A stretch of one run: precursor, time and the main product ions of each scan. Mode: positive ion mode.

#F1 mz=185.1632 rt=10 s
51.0316 32
84.0839 100
143.9923 65
185.1616 100

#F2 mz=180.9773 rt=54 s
54.9895 4
98.9731 27
98.9759 41
139.9923 14
139.9973 41
140.0023 59
180.9790 100

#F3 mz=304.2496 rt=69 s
111.1171 40
113.0557 73
113.0602 66
199.1630 73
199.1689 100
219.1704 60
287.1405 34
287.1549 40
287.2171 40
304.2503 79

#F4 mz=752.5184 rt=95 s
324.9492 6
732.2253 6
734.6513 6
734.8160 6
752.5163 100
752.5240 86

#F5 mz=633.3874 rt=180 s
551.3569 17
551.3734 17
573.3723 13
633.3953 100

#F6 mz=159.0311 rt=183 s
54.9863 6
55.0020 3
98.9745 100
98.9773 73
99.9807 4
159.0296 13
159.0332 23

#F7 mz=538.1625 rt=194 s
281.0446 9
480.3239 9
480.3362 29
480.3455 19
480.3517 14
505.0884 9
505.1043 14
521.1417 19
521.4030 5
538.1570 67
538.1635 91
538.1701 100

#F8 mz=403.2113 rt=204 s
60.0622 4
321.1967 4
403.2098 100

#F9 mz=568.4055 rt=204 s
510.3281 26
510.3409 26
510.3472 63
510.3536 69
510.3632 100
510.3759 53
568.4031 74
568.4098 31

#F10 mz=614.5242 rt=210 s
281.2432 46
299.2680 23
317.2584 53
317.2635 93
317.2710 100
317.2811 38
579.4778 23
597.4887 23
597.4991 38
614.5208 84
614.5278 62

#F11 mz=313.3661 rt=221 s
264.2254 10
264.2415 10
296.2590 15
313.3642 100

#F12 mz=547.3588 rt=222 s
184.0747 5
487.2371 14
503.8305 9
524.3642 14
524.3771 14
547.3589 100

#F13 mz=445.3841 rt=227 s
59.0610 49
59.0675 100
429.0833 49

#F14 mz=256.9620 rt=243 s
59.0624 5
98.9730 11
133.0835 11
196.9204 11
215.1439 11
240.1508 11
256.9640 100

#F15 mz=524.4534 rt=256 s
466.1139 15
507.4204 46
507.4300 38
507.4586 15
524.4482 100
524.4547 100

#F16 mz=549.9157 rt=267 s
415.2596 6
541.3895 10
541.3961 16
541.4059 19
541.9058 6
549.9111 100
549.9210 74

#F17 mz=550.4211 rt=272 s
175.0946 5
443.1470 11
541.8744 11
541.9040 28
541.9138 22
550.4163 100

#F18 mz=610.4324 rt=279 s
355.0692 9
417.3716 21
596.0758 6
608.2904 6
610.4284 100

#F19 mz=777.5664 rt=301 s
471.7014 5
529.0831 5
670.9053 5
671.9560 5
681.5307 5
692.7490 5
694.5426 5
715.3583 5
715.3961 5
715.7514 5
715.8459 5
777.5639 84
777.5757 100

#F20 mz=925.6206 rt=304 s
925.3455 4
925.4358 4
925.5389 8
925.5690 8
925.5819 21
925.5905 41
925.5991 63
925.6206 79
925.6292 100
925.6378 63
925.6464 46
925.6593 37
925.7023 12
925.9946 8
926.1064 8

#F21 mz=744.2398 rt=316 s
59.0624 16
744.2344 100
744.2421 33

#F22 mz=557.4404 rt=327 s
548.9137 16
549.4005 10
557.4340 100
557.4473 73

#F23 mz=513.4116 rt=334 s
89.0565 4
496.3773 8
504.8621 8
513.4059 54
513.4124 100

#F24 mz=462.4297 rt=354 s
59.0590 10
341.0188 16
429.0685 10
429.0832 21
429.0920 21
445.1045 31
445.1134 63
445.1194 100
445.1283 31
445.1343 37
462.4306 16

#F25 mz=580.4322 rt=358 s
184.0671 5
301.1429 11
545.4694 11
572.3599 11
580.4297 100
580.4399 67

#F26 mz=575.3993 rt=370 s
59.0611 17
512.8101 4
513.1013 4
513.8857 4
514.8375 4
515.0747 4
515.1196 4
515.2575 4
531.0989 4
575.4030 100

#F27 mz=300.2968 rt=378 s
89.0591 11
133.0785 11
283.1707 83
283.1778 100
283.1825 67
283.1897 22
300.2956 11

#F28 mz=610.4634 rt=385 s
355.0669 44
355.0749 72
431.3774 44
431.3862 86
593.4438 28
610.4604 100
610.4709 86

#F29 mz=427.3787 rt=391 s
59.0666 5
185.1152 47
185.1210 26
203.1245 16
297.2449 16
315.2455 10
427.3782 100
427.3841 58

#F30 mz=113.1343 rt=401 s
58.0684 50
69.0309 100
69.0802 50
71.0243 50
71.0862 50
71.9585 50
72.0484 50
85.0008 50
85.0646 50
85.0946 50
86.1155 50
96.0885 50

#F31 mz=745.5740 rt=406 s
59.0676 10
356.0582 10
639.8327 10
652.9150 10
683.7078 10
683.7596 10
683.8372 10
683.8741 10
684.1106 10
684.2584 10
685.4638 10
685.8597 10
685.9004 10
745.5651 40
745.5728 100

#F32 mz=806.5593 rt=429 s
184.0690 9
484.8292 4
686.8180 4
702.8848 4
732.3181 4
740.8962 4
743.9915 4
746.2901 4
746.3287 4
746.9271 4
804.7285 9
806.5571 100
806.5692 86

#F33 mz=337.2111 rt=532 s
58.8953 4
59.0602 40
59.0667 28
166.0887 4
179.0926 4
214.9574 4
253.1685 4
337.2149 100

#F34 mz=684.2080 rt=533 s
133.0884 5
569.5415 17
667.5453 11
684.2029 72
684.2103 100
684.2177 61

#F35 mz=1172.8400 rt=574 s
780.5329 5
780.5961 5
781.5319 5
781.5596 8
806.5499 5
807.5815 5
1172.8330 72
1172.8428 81
1172.8524 100

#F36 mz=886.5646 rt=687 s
786.5801 14
786.5960 14
842.5302 23
842.5549 38
842.5712 42
883.8640 10
886.5585 57
886.5670 100

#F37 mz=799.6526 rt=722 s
184.0746 10
799.6410 100
799.6570 88

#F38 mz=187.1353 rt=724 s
55.0555 11
83.0868 34
88.0263 34
104.9936 22
145.0982 45
155.1073 22
169.9603 34
169.9696 34
187.1336 100

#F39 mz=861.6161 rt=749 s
59.0634 5
803.6279 10
861.6051 100
861.6134 86
861.6217 61

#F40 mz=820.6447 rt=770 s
762.5751 54
762.5908 61
762.6025 55
762.6103 54
789.6429 18
820.6398 100
820.6479 97

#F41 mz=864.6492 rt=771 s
184.0714 11
788.5952 11
864.6397 100
864.6605 59

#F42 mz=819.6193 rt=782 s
761.6257 45
761.6413 18
761.6491 22
761.6686 31
819.6143 100

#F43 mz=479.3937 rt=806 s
59.0590 5
88.1096 15
88.1122 35
88.1162 20
89.1177 25
479.3877 100
479.3938 70
479.4000 60

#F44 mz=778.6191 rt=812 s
727.3548 8
778.6176 100
778.6254 60

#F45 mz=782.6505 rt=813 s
602.6021 12
620.5859 16
764.6136 20
764.6215 27
764.6293 27
764.6371 47
764.6489 32
764.6645 32
782.6514 92
782.6592 100

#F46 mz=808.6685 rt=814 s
628.5943 10
790.6323 17
790.6482 20
790.6561 22
790.6681 17
790.6800 10
808.6591 100
808.6752 52

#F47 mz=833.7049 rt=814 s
799.6530 11
799.6810 11
833.6970 100
833.7051 62
833.7133 49

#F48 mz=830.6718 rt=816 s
772.5892 20
772.6088 45
772.6403 39
800.6599 20
830.6642 100
830.6765 94

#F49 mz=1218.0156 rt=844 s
787.6760 18
813.6536 18
813.6697 29
813.6778 52
814.6857 18
835.6644 18
1218.0045 100
1218.0144 88

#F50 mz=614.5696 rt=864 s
313.2719 27
341.3004 20
579.4975 32
579.5213 68
579.5281 84
579.5349 100
579.5417 40
579.5485 47
597.5433 20
614.5620 76
614.5690 56

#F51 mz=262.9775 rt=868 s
104.9892 31
104.9949 31
113.0650 15
132.1365 15
262.9779 100

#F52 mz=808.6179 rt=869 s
361.2711 5
448.3448 7
448.3538 10
484.2762 5
667.5969 5
773.5931 5
808.6136 84
808.6216 100

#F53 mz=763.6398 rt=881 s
59.0613 8
763.6357 88
763.6435 100

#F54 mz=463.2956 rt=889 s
430.0785 15
430.0903 30
446.0974 15
446.1063 35
446.1182 100
446.1272 50
463.2906 45
463.2966 35

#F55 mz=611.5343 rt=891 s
59.0634 10
611.5286 100

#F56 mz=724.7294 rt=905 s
59.0632 8
724.7284 100
724.7398 38

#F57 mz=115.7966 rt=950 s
72.0833 6
74.0981 100

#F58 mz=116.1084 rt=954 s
72.0822 5
72.0870 4
74.0982 100

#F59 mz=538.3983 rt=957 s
281.0395 13
283.0469 13
505.0940 13
521.1279 13
521.1376 17
536.4890 13
538.3921 100
538.3986 67
538.4052 51

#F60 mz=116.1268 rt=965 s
58.0674 3
72.0820 5
74.0980 100

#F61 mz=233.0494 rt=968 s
156.0057 22
173.0240 11
173.0296 67
173.0333 61
173.0389 39
174.9959 17
233.0463 61
233.0527 100

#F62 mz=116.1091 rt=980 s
72.0818 5
74.0990 100

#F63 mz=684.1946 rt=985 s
684.1180 11
684.1624 11
684.1846 55
684.1957 100
684.2067 75
684.2141 41
684.2252 34
684.2326 19
684.3102 7
684.3952 11
684.4728 7
684.5468 22
684.5616 40
684.5727 22
684.5837 15
684.5986 11
684.6096 15

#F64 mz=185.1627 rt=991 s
84.0773 23
84.0799 23
84.0825 31
84.0851 23
100.1175 15
124.9588 15
142.9767 15
143.0865 15
148.9508 15
167.1061 15
167.1462 15
185.1651 100

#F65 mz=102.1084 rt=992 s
58.0652 14
58.0695 17
60.0478 100
60.0839 83
72.0808 10
74.0980 39
74.1004 29

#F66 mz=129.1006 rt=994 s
69.0697 11
84.0786 8
84.0850 8
84.9644 8
87.0544 35
87.0926 8
111.1216 8
129.0990 77
129.1022 100

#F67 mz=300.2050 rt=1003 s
133.0830 9
133.0911 14
177.1046 9
242.0434 9
268.2527 9
283.1722 100
283.1817 38
300.2017 71
300.2090 43

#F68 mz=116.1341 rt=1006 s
72.0818 4
74.0990 100

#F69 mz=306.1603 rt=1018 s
59.0599 3
69.0696 3
220.9517 5
289.2654 5
306.1580 100

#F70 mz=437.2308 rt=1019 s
181.0200 14
181.0276 22
377.1289 22
377.1399 22
377.1975 28
437.2245 64
437.2304 100

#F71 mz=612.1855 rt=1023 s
102.1320 4
612.1797 100
612.1867 70
612.1937 57

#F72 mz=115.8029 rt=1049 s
72.0809 7
74.0992 100

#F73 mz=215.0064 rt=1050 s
59.0633 14
127.1176 9
156.9459 18
156.9512 23
157.0256 9
173.0909 9
215.0026 100
215.0067 50

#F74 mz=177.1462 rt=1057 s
55.0678 4
59.0491 35
59.0578 27
101.0923 12
101.0952 31
101.1065 12
117.9878 8
149.0197 19
149.0249 19
159.1342 12
177.1482 100

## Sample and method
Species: Homo sapiens
Preparation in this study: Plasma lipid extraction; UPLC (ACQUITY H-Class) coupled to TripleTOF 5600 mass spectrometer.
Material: plasma
Project: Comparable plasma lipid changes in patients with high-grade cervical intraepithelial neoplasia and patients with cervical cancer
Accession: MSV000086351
